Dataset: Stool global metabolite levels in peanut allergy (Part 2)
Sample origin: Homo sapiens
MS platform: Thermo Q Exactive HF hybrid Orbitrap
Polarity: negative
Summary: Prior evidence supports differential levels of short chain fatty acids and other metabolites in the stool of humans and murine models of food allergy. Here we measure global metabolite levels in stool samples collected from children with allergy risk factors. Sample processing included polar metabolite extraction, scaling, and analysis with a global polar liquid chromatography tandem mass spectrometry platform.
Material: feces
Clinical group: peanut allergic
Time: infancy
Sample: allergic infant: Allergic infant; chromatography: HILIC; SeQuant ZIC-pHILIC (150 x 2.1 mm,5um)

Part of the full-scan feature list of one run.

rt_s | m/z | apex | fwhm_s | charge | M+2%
669 | 389.0940 | 4.9e4 | 12 | - | -
669 | 149.0449 | 4.8e4 | 12 | - | -
670 | 88.0242 | 3.3e5 | 16 | - | -
670 | 113.0235 | 3.1e5 | 31 | - | -
670 | 325.0347 | 3.1e5 | 22 | - | -
670 | 225.0490 | 3.0e5 | 16 | - | -
670 | 315.0810 | 2.0e5 | 17 | - | -
670 | 202.0355 | 1.8e5 | 28 | - | -
670 | 187.0606 | 1.3e5 | 16 | - | -
670 | 355.0884 | 1.1e5 | 11 | - | -
670 | 512.1745 | 8.7e4 | 9 | - | -
670 | 259.0568 | 7.8e4 | 15 | - | -
670 | 91.0387 | 7.7e4 | 6 | - | -
670 | 115.0755 | 7.5e4 | 26 | - | -
670 | 103.0390 | 6.6e4 | 31 | - | -
670 | 455.1518 | 5.5e4 | 11 | - | -
670 | 296.1065 | 5.3e4 | 7 | - | -
670 | 383.1065 | 5.0e4 | 4 | - | -
671 | 88.0544 | 3.7e5 | 14 | - | -
671 | 487.1417 | 3.6e5 | 15 | 1 | -
671 | 93.0336 | 1.9e5 | 13 | - | -
671 | 117.0549 | 1.4e5 | 14 | - | -
671 | 192.9878 | 1.4e5 | 10 | - | -
671 | 356.0949 | 1.4e5 | 14 | - | -
671 | 609.1877 | 1.4e5 | 13 | 1 | -
671 | 233.0664 | 1.1e5 | 13 | - | -
671 | 163.0240 | 8.7e4 | 9 | - | -
671 | 165.0576 | 7.5e4 | 9 | - | -
671 | 129.0551 | 7.4e4 | 10 | - | -
671 | 115.0390 | 7.1e4 | 13 | - | -
671 | 225.0611 | 6.1e4 | 14 | - | -
671 | 93.5235 | 5.7e4 | 11 | - | -
671 | 218.1256 | 5.7e4 | 10 | - | -
671 | 591.1887 | 5.6e4 | 11 | - | -
671 | 126.0553 | 5.5e4 | 14 | - | -
671 | 272.0622 | 5.0e4 | 11 | - | -
671 | 134.9605 | 4.7e4 | 13 | - | -
673 | 387.0781 | 3.0e5 | 12 | 1 | -
673 | 175.0243 | 1.9e5 | 17 | - | -
673 | 211.0818 | 1.7e5 | 17 | - | -
673 | 303.0179 | 7.2e4 | 10 | - | -
673 | 373.0984 | 6.8e4 | 13 | - | -
673 | 135.0291 | 6.6e4 | 13 | - | -
673 | 491.1256 | 6.3e4 | 15 | - | -
673 | 138.0191 | 6.0e4 | 25 | - | -
673 | 294.2940 | 5.7e4 | 7 | - | -
673 | 567.1137 | 5.1e4 | 10 | - | -
673 | 676.2424 | 5.1e4 | 7 | - | -
674 | 130.0866 | 2.1e5 | 17 | - | -
674 | 227.1145 | 1.7e5 | 16 | - | -
674 | 143.1071 | 1.5e5 | 29 | - | -
674 | 353.1087 | 9.2e4 | 27 | - | -
674 | 275.0884 | 8.8e4 | 11 | - | -
674 | 98.0238 | 8.3e4 | 21 | - | -
674 | 149.0449 | 7.2e4 | 11 | - | -
674 | 291.9120 | 6.1e4 | 10 | - | -
674 | 368.1198 | 5.5e4 | 10 | - | -
674 | 180.0589 | 5.0e4 | 19 | - | -
676 | 135.9993 | 3.5e5 | 17 | - | -
676 | 131.0342 | 2.0e5 | 8 | - | -
676 | 253.0562 | 1.8e5 | 16 | - | -
676 | 91.0275 | 1.0e5 | 26 | - | -
676 | 191.0194 | 7.0e4 | 10 | - | -
676 | 189.0402 | 7.0e4 | 21 | - | -
676 | 819.2894 | 6.6e4 | 11 | - | -
676 | 102.0551 | 6.0e4 | 10 | - | -
676 | 103.9980 | 5.7e4 | 12 | - | -
676 | 473.1627 | 5.0e4 | 10 | - | -
676 | 673.2305 | 4.9e4 | 17 | - | -
677 | 71.0127 | 1.5e5 | 6 | - | -
677 | 131.0706 | 1.4e5 | 19 | - | -
677 | 200.0560 | 7.0e4 | 11 | - | -
677 | 93.5237 | 6.9e4 | 7 | - | -
677 | 96.9764 | 5.2e4 | 8 | - | -
679 | 235.0458 | 3.7e5 | 18 | - | -
679 | 205.0349 | 3.3e5 | 14 | - | -
679 | 89.0078 | 3.2e5 | 10 | - | -
679 | 242.0517 | 2.2e5 | 14 | - | -
679 | 116.0709 | 1.9e5 | 33 | - | -
679 | 142.0501 | 7.8e4 | 20 | - | -
679 | 91.0390 | 7.5e4 | 30 | - | -
679 | 129.0185 | 6.4e4 | 7 | - | -
679 | 163.0245 | 5.4e4 | 10 | - | -
680 | 146.0453 | 3.7e5 | 14 | - | -
680 | 311.0985 | 2.3e5 | 27 | - | -
680 | 157.0501 | 1.4e5 | 14 | - | -
680 | 166.0538 | 1.0e5 | 18 | - | -
680 | 92.0464 | 7.3e4 | 14 | - | -
680 | 74.9897 | 6.3e4 | 14 | - | -
680 | 176.0559 | 6.0e4 | 15 | - | -
680 | 576.1774 | 5.8e4 | 21 | - | -
680 | 387.1518 | 5.7e4 | 10 | - | -
680 | 215.1148 | 5.7e4 | 17 | - | -
680 | 247.0459 | 4.8e4 | 11 | - | -
681 | 173.0087 | 1.4e5 | 14 | - | -
681 | 125.0098 | 9.3e4 | 6 | - | -
681 | 300.3523 | 7.9e4 | 6 | - | -
681 | 445.1309 | 6.8e4 | 29 | - | -
681 | 101.0598 | 5.2e4 | 15 | - | -
681 | 505.1410 | 4.6e4 | 14 | - | -
